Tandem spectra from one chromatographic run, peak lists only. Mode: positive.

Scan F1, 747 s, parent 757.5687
major (30-100%) | 226.954,691.511,757.571
moderate (10-30%) | 203.043,204.127,216.925,223.127,229.141,307.146,316.915,331.138,352.909,358.945,362.930,367.039,370.042,374.049,378.824,394.885,423.185,425.962,436.863,457.378,462.204,488.373,488.865,518.979,552.883,592.868,619.220,620.408,644.609,645.450,713.951,754.125,755.519

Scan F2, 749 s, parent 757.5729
major (30-100%) | 757.570
moderate (10-30%) | 87.042,90.981,135.002,175.034,181.087,217.105,226.953,253.117,256.958,275.057,282.976,294.177,313.957,344.892,352.898,371.153,416.234,420.928,430.912,447.292,458.056,484.989,499.499,541.885,576.451,584.353,603.010,618.959,645.436,689.511,691.512,692.519,745.348,754.528,754.579

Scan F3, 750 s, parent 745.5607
major (30-100%) | 745.562
moderate (10-30%) | 213.117,216.923,633.434,645.366
minor (0-10%) | 132.985,195.005,200.950,210.048,211.006,218.916,227.130,228.955,239.060,251.721,265.167,271.963,284.959,310.179,333.190,409.815,410.858,439.860,459.861,471.867,499.832,506.338,510.735,557.991,634.551,667.462,675.089,676.288,689.008,703.011,732.041

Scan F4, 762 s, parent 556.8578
major (30-100%) | 90.976,109.072,136.013,138.149,158.966,160.031,162.049,163.147,164.004,176.061,200.954,215.062,216.924,217.081,218.053,218.918,226.953,250.976,255.242,273.150,283.116,287.022,326.305,327.192,357.147,379.199,420.323,475.356,487.324,515.399,536.865,554.492,554.551
moderate (10-30%) | 118.972,276.733,498.978

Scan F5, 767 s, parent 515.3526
major (30-100%) | 90.975,176.065,256.263,469.310,515.354
moderate (10-30%) | 82.946,85.105,89.004,111.105,127.029,133.102,158.961,163.154,175.034,177.043,184.889,187.152,208.991,217.995,226.892,226.949,270.989,274.070,294.933,311.011,323.030,324.812,378.935,402.976,412.279,413.273,455.012,470.350,470.384,476.965,512.513

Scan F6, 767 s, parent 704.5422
major (30-100%) | 226.950,304.154,704.545
moderate (10-30%) | 119.091,218.918,227.000,229.144,252.910,265.176,277.163,296.995,308.813,325.221,334.965,347.042,350.160,362.927,366.014,434.284,435.292,462.281,462.356,497.029,535.704,547.422,567.367,574.407,575.491,592.405,619.980,633.812,645.087,669.493,682.154,701.419,702.576

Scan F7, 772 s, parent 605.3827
major (30-100%) | 537.394
moderate (10-30%) | 87.040,310.317,538.401,539.395,603.408
minor (0-10%) | 147.065,158.961,198.796,226.950,269.248,320.086,322.317,336.915,366.962,387.376,402.961,445.929,453.695,469.028,475.317,484.856,486.341,537.800,538.501,540.006,540.397,541.069,547.004,557.421,561.394,563.445,569.577,583.433,602.349,603.546

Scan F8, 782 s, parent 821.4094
major (30-100%) | 685.433,686.439
moderate (10-30%) | 687.447
minor (0-10%) | 54.010,155.090,156.102,156.157,158.093,158.195,158.964,159.099,160.071,162.102,216.920,369.442,390.783,392.971,420.225,422.016,507.105,531.347,623.014,637.396,642.617,684.317,684.572,684.715,686.336,686.533,686.575,687.524,689.663,690.932,690.969,704.453,785.537

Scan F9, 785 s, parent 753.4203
major (30-100%) | 685.437
moderate (10-30%) | 186.123,551.318,552.322,607.387,663.445,686.433,687.439
minor (0-10%) | 90.088,91.092,134.017,145.083,175.131,203.125,243.940,253.069,288.000,288.962,316.130,352.895,401.454,426.315,495.266,496.268,497.266,499.276,561.857,601.628,607.466,608.387,609.371,622.405,634.710,664.464,726.467,748.563

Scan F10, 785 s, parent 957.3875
major (30-100%) | 226.951,294.941
moderate (10-30%) | 250.879,300.983,685.422,686.424,687.442
minor (0-10%) | 90.979,107.966,158.966,192.077,225.938,291.842,295.002,295.942,319.220,362.926,398.917,448.006,604.405,612.653,654.992,685.551,687.510,689.194,727.490,791.319,955.759

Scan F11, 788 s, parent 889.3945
major (30-100%) | 226.951
moderate (10-30%) | 158.963,163.797,216.917,226.216,228.951,229.143,231.174,268.993,309.173,323.209,377.826,480.824,525.366,541.712,670.415,685.432,686.435,686.548,689.438
minor (0-10%) | 83.958,126.059,214.910,224.203,228.125,229.105,230.246,336.929,369.885,486.972,611.334,703.419,755.616,821.541,841.690,857.596

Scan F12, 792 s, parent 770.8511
major (30-100%) | 226.951,362.925
moderate (10-30%) | 110.071,158.961,430.911
minor (0-10%) | 49.918,109.076,111.067,111.092,162.999,163.050,192.055,198.974,216.925,218.930,224.775,226.842,227.953,228.954,242.923,283.791,294.938,295.992,325.863,363.936,364.936,404.916,431.921,447.904,498.899,566.811,570.417,627.911,633.828,767.480,768.478

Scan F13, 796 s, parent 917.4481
major (30-100%) | 80.949,83.976,106.074,158.965,216.921,226.952,243.946,269.989,312.285,336.924,384.852,420.893,435.189,436.187,437.190,442.866,446.798,491.721,527.233,529.255,533.769,573.845,574.831,589.201,589.252,590.822,598.602,608.232,730.775,784.755,848.348,885.028,917.451
moderate (10-30%) | 572.760,776.507,854.002

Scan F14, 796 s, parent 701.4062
major (30-100%) | 226.949
moderate (10-30%) | 58.889,81.070,125.136,158.962,179.147,180.231,216.925,226.989,228.949,237.219,257.046,269.999,302.834,312.043,339.294,356.967,360.005,362.925,378.913,430.908,453.005,486.832,498.982,520.942,562.494,564.488,582.878,596.936,638.717,696.388,701.416
minor (0-10%) | 176.034,294.947,357.869,431.909

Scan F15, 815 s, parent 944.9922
major (30-100%) | 140.993,167.834,170.928,177.006,225.992,288.962,307.969,313.006,395.972,655.098,687.394,688.776,690.744,715.364,717.700,742.991,749.786,753.966,755.960,763.104,801.702,931.399,940.412,944.992
moderate (10-30%) | 176.034,181.973,232.976,245.953,269.055,297.959,350.041,515.118,535.106,542.161,721.929,851.819

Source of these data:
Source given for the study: Homo sapiens
Instrument: maXis
Preparation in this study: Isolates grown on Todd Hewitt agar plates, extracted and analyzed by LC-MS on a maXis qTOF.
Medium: Todd Hewitt agar
Material: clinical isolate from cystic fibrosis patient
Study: CF Strains Todd Hewitt Agar
